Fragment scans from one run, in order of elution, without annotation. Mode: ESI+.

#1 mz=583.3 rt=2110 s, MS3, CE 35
- Big peaks: 431.9	506.9	519.4	549.8
- Mid-size peaks: 365.3	426.0	470.0	511.0	526.6	550.8	555.0	567.7	571.4	572.1	573.5
- Small peaks: 341.7	388.0	507.8	520.2	554.3	555.7	558.7

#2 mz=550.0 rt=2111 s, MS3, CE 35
- Big peaks: 475.0	507.7	538.4	540.6
- Mid-size peaks: 364.5	433.4	437.3	438.6	452.4	455.5	484.4	492.9	493.7	495.4	506.6	512.6	532.3	533.4	535.0	541.7
- Small peaks: 282.1	357.2

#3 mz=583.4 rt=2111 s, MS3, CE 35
- Big peaks: 431.8	519.5	550.0
- Mid-size peaks: 426.4	464.5	489.0	501.2	507.3	510.9	520.6	526.1	545.1	551.1	555.2	558.4	571.8	572.5	573.7	574.5	575.2
- Small peaks: 548.3	571.1

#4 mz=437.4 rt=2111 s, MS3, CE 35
- Big peaks: 412.7	426.2
- Mid-size peaks: 404.0	421.8	427.1
- Small peaks: 388.8	423.7

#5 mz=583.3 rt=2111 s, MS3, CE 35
- Big peaks: 519.5	554.9
- Mid-size peaks: 432.2	464.5	492.5	539.6	547.6	549.9	558.4	571.2	574.4
- Small peaks: 365.8	388.4	422.6	438.5	471.3	483.4	506.9	510.8	524.9	545.1	550.8

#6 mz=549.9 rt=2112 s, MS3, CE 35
- Big peaks: 473.8	506.8	521.9	538.0
- Mid-size peaks: 254.5	382.4	407.9	437.3	472.3	485.9	488.2	489.7	493.3	505.7	508.2	519.5	531.6	534.8	542.7
- Small peaks: 226.0	331.4	387.7

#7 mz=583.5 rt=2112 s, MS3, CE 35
- Big peaks: 432.0	519.6
- Mid-size peaks: 426.2	471.3	506.9	507.6	550.5	555.3	558.7	571.5	572.3	573.8
- Small peaks: 260.3	376.7	387.8	454.1	463.1	464.6	501.2	544.3	544.9	568.1

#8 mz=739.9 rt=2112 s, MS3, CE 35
- Big peaks: 701.7	728.5
- Mid-size peaks: 358.2	365.8	498.0	582.1	625.6	643.6	647.1	647.7	648.9	652.7	658.4	659.0	665.1	674.1	682.5	690.1	702.5	719.2	724.7	730.6

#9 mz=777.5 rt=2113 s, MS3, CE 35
- Big peaks: 729.0	734.0	766.7
- Mid-size peaks: 407.2	471.4	565.0	606.6	615.4	646.9	647.7	658.3	692.6	701.9	706.0	707.3	725.8	739.9	740.5	742.3	762.8	765.9	767.6

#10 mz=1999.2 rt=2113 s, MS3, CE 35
- Big peaks: 1992.5
- Mid-size peaks: 1898.3	1953.5
- Small peaks: 1882.7	1919.7	1945.7	1954.7	1959.8	1961.8	1989.6

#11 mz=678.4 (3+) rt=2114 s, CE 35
- Big peaks: 618.3	869.3	926.8
- Mid-size peaks: 580.1	640.9	776.7	833.8	870.2	912.4	918.4	927.7	1918.5	1971.8	1981.7	1984.6	1993.6	1996.0
- Small peaks: 556.6	612.8	666.8	1974.4	1987.3

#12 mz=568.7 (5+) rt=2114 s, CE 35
- Big peaks: 521.1
- Mid-size peaks: 512.3	518.3	534.9	648.3	700.6	721.2	764.7	1928.7	1942.6	1945.9	1953.8	1955.2	1965.7	1973.1	1984.3	1994.8	1995.6
- Small peaks: 510.1	543.2	591.8	702.0

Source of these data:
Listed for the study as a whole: food metagenome, blank sample
Mass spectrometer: LTQ-FT (Thermo Fisher Scientific)
Sample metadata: food: Pork hum; organism: food metagenome
Dataset: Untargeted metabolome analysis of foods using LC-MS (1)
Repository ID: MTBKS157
